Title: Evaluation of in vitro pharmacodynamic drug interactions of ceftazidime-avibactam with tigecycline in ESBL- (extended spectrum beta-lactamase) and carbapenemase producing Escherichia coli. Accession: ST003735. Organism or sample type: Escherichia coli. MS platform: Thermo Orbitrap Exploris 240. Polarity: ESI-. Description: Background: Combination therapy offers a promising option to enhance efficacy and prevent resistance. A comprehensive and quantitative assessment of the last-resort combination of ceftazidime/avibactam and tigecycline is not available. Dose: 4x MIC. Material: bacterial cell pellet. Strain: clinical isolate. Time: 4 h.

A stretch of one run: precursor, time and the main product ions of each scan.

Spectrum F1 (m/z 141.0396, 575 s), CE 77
MZ, norm. int.
59.014, 999

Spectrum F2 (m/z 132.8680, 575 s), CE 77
MZ, norm. int.
43.476, 53
44.071, 60
87.190, 52
91.796, 62
94.721, 66
132.868, 999

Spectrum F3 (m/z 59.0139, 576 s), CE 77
MZ, norm. int.
54.214, 201
59.014, 999

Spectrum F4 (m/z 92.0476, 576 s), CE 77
MZ, norm. int.
42.593, 63
59.379, 70
65.015, 114
86.780, 74
92.048, 999

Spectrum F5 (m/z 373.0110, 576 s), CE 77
MZ, norm. int.
59.014, 825
108.477, 369
127.002, 999

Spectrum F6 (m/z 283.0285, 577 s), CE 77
MZ, norm. int.
57.017, 275
59.014, 999
191.205, 276
201.027, 637

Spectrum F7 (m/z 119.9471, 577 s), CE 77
MZ, norm. int.
48.567, 63
59.276, 72
61.988, 999
63.327, 67
107.000, 65
109.814, 64

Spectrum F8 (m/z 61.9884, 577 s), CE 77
MZ, norm. int.
45.994, 61
61.988, 999

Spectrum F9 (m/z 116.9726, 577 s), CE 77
MZ, norm. int.
45.719, 321
58.410, 302
58.793, 311
59.014, 454
67.135, 327
99.926, 999

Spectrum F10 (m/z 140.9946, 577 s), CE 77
MZ, norm. int.
59.014, 999

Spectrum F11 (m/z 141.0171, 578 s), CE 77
MZ, norm. int.
59.014, 999

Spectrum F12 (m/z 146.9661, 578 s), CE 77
MZ, norm. int.
45.994, 40
61.988, 999

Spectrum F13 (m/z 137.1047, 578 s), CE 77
MZ, norm. int.
67.934, 89
90.994, 88
94.981, 114
137.105, 999

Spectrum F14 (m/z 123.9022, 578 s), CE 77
MZ, norm. int.
46.377, 71
52.014, 80
76.808, 75
118.607, 78
123.902, 999

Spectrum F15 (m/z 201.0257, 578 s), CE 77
MZ, norm. int.
59.014, 999
157.037, 45
201.025, 67

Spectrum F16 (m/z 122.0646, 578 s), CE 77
MZ, norm. int.
54.539, 56
61.989, 351
71.422, 59
76.032, 999
122.065, 131

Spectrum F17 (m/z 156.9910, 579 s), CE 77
MZ, norm. int.
59.014, 999
78.108, 40
112.923, 57
154.838, 43

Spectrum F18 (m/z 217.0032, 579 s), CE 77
MZ, norm. int.
59.014, 999
75.974, 33
174.993, 312
197.813, 34
217.003, 105

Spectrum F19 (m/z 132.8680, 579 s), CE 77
MZ, norm. int.
40.262, 47
43.011, 40
43.333, 42
50.282, 50
58.356, 47
77.205, 65
132.868, 999

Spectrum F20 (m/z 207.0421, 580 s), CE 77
MZ, norm. int.
47.974, 68
61.988, 999
114.916, 69
122.065, 102
176.934, 76

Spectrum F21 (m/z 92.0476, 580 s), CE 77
MZ, norm. int.
41.040, 57
65.015, 96
92.048, 999

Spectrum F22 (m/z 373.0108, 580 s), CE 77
MZ, norm. int.
50.959, 392
59.014, 593
127.002, 999
241.991, 360

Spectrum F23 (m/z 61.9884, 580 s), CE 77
MZ, norm. int.
45.994, 64
61.988, 999

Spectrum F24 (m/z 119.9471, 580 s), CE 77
MZ, norm. int.
45.994, 50
52.917, 49
61.988, 999

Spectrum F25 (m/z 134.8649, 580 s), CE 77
MZ, norm. int.
50.419, 41
98.546, 40
134.865, 999

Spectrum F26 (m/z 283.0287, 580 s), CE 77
MZ, norm. int.
59.014, 999
104.929, 242
152.943, 245
201.027, 652

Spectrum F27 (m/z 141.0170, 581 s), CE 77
MZ, norm. int.
59.014, 999

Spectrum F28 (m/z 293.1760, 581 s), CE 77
MZ, norm. int.
220.148, 560
221.155, 999
236.106, 481
274.879, 172

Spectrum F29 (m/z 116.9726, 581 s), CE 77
MZ, norm. int.
99.926, 999

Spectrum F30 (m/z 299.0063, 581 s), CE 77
MZ, norm. int.
59.014, 999
174.994, 702
183.151, 449
217.003, 930
